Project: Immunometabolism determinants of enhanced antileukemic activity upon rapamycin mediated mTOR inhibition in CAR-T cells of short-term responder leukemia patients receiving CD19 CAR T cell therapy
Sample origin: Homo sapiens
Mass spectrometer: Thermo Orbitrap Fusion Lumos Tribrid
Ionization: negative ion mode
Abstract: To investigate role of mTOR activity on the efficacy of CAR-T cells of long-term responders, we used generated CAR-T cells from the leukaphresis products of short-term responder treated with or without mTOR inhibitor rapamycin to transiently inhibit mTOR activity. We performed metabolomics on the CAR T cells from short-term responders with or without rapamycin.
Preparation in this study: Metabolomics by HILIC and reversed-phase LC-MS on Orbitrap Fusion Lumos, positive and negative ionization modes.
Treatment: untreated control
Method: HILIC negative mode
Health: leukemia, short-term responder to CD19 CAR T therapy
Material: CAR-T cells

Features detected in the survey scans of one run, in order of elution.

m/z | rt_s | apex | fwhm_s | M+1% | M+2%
162.0309 | 917 | 5.4e4 | 4 | - | -
165.0782 | 917 | 5.4e4 | 5 | - | -
143.0462 | 917 | 5.3e4 | 12 | - | -
103.0176 | 917 | 5.3e4 | 4 | - | -
182.0571 | 917 | 5.2e4 | 5 | - | -
147.0311 | 917 | 5.2e4 | 5 | - | -
180.0415 | 917 | 5.0e4 | 4 | - | -
87.0200 | 917 | 4.9e4 | 21 | - | -
153.0306 | 917 | 4.8e4 | 21 | - | -
118.0047 | 917 | 4.8e4 | 4 | - | -
221.0680 | 917 | 4.7e4 | 4 | - | -
96.0204 | 917 | 4.6e4 | 4 | - | -
100.9993 | 917 | 4.6e4 | 4 | - | -
72.0091 | 917 | 4.6e4 | 13 | - | -
117.0458 | 917 | 4.5e4 | 5 | - | -
119.0489 | 917 | 4.4e4 | 4 | - | -
168.0415 | 917 | 4.3e4 | 5 | - | -
106.0175 | 917 | 4.1e4 | 4 | - | -
148.0516 | 917 | 5.7e5 | 5 | 7 | -
93.0094 | 917 | 3.5e5 | 5 | - | -
139.0513 | 917 | 2.6e5 | 5 | 7 | -
74.0247 | 917 | 1.9e5 | 13 | - | -
149.0469 | 917 | 1.6e5 | 5 | - | -
249.9782 | 917 | 1.1e5 | 14 | - | -
128.0353 | 917 | 1.0e5 | 13 | - | -
96.0567 | 917 | 7.1e4 | 5 | - | -
132.0203 | 917 | 6.7e4 | 4 | - | -
141.0669 | 917 | 5.8e4 | 6 | - | -
115.0302 | 917 | 5.4e4 | 5 | - | -
93.0458 | 917 | 4.8e4 | 5 | - | -
188.0578 | 917 | 4.6e4 | 5 | - | -
202.0622 | 917 | 4.6e4 | 4 | - | -
151.0625 | 917 | 4.6e4 | 5 | - | -
219.0887 | 917 | 4.2e4 | 5 | - | -
121.0289 | 918 | 5.3e4 | 9 | - | -
143.0362 | 918 | 4.7e4 | 5 | - | -
124.0516 | 919 | 4.8e5 | 5 | - | -
107.0363 | 919 | 4.5e5 | 5 | - | -
130.0411 | 919 | 4.5e5 | 5 | 5 | 4
105.0459 | 919 | 4.3e5 | 5 | 10 | 93
110.0360 | 919 | 4.2e5 | 5 | 5 | -
132.0567 | 919 | 4.2e5 | 5 | 7 | -
120.0567 | 919 | 3.4e5 | 5 | 6 | -
118.0411 | 919 | 3.3e5 | 5 | 6 | -
163.0625 | 919 | 3.0e5 | 5 | 8 | -
123.0564 | 919 | 2.9e5 | 5 | 7 | -
150.0673 | 919 | 2.6e5 | 5 | - | -
175.0625 | 919 | 2.0e5 | 5 | 9 | -
162.0673 | 919 | 2.0e5 | 5 | 10 | 11
157.0519 | 919 | 1.8e5 | 5 | - | -
127.0513 | 919 | 1.8e5 | 5 | - | -
133.0520 | 919 | 1.7e5 | 5 | - | -
166.0622 | 919 | 1.6e5 | 5 | - | -
115.0513 | 919 | 1.6e5 | 6 | - | -
159.0676 | 919 | 1.5e5 | 5 | - | -
121.0519 | 919 | 1.4e5 | 5 | - | -
81.0458 | 919 | 1.4e5 | 5 | - | -
205.0730 | 919 | 1.4e5 | 5 | - | -
189.0782 | 919 | 1.3e5 | 5 | - | -
144.0567 | 919 | 1.2e5 | 5 | - | -
135.0564 | 919 | 1.1e5 | 5 | - | -
154.0622 | 919 | 1.1e5 | 6 | - | -
173.0468 | 919 | 1.1e5 | 5 | - | -
147.0676 | 919 | 1.0e5 | 5 | - | -
179.0574 | 919 | 9.3e4 | 5 | - | -
146.0724 | 919 | 8.0e4 | 5 | - | -
108.0567 | 919 | 7.7e4 | 5 | - | -
174.0673 | 919 | 7.4e4 | 5 | - | -
142.0410 | 919 | 6.4e4 | 5 | - | -
214.0734 | 919 | 6.3e4 | 5 | - | -
217.0729 | 919 | 6.1e4 | 5 | - | -
137.0469 | 919 | 5.8e4 | 5 | - | -
84.0203 | 919 | 5.6e4 | 6 | - | -
208.0727 | 919 | 5.5e4 | 4 | - | -
94.0411 | 919 | 5.3e4 | 5 | - | -
199.0625 | 919 | 5.1e4 | 5 | - | -
159.0312 | 919 | 5.0e4 | 5 | - | -
190.0735 | 919 | 5.0e4 | 5 | - | -
185.0830 | 919 | 4.9e4 | 5 | - | -
228.0890 | 919 | 4.9e4 | 4 | - | -
198.0784 | 919 | 4.8e4 | 5 | - | -
172.0516 | 919 | 4.7e4 | 5 | - | -
156.0567 | 919 | 4.6e4 | 5 | - | -
164.0829 | 919 | 4.5e4 | 5 | - | -
153.0669 | 919 | 4.5e4 | 4 | - | -
207.0887 | 919 | 4.4e4 | 5 | - | -
184.0628 | 919 | 4.3e4 | 5 | - | -
161.0832 | 919 | 4.3e4 | 5 | - | -
177.0417 | 919 | 4.2e4 | 5 | - | -
145.0519 | 919 | 3.9e5 | 5 | - | -
291.9888 | 919 | 1.9e5 | 14 | 10 | -
138.0673 | 919 | 1.6e5 | 5 | - | -
171.0674 | 919 | 1.5e5 | 5 | 9 | -
411.0074 | 919 | 9.8e4 | 13 | - | -
336.8876 | 919 | 8.6e4 | 15 | - | -
190.0623 | 919 | 8.1e4 | 5 | - | -
216.0890 | 919 | 6.8e4 | 5 | - | -
192.0779 | 919 | 6.6e4 | 5 | - | -
173.0831 | 919 | 6.4e4 | 5 | - | -
186.0785 | 919 | 6.0e4 | 5 | - | -
172.0628 | 919 | 5.9e4 | 5 | - | -
293.0031 | 919 | 4.5e4 | 16 | - | -
343.0000 | 919 | 4.4e4 | 15 | - | -
203.0937 | 919 | 4.3e4 | 5 | - | -
168.0778 | 919 | 4.2e4 | 5 | - | -
461.0044 | 919 | 4.1e4 | 13 | - | -
101.0608 | 920 | 2.8e5 | 13 | 7 | -
198.9179 | 920 | 8.7e4 | 15 | - | -
103.0150 | 920 | 4.5e4 | 7 | - | -
112.0152 | 920 | 1.4e5 | 4 | - | -
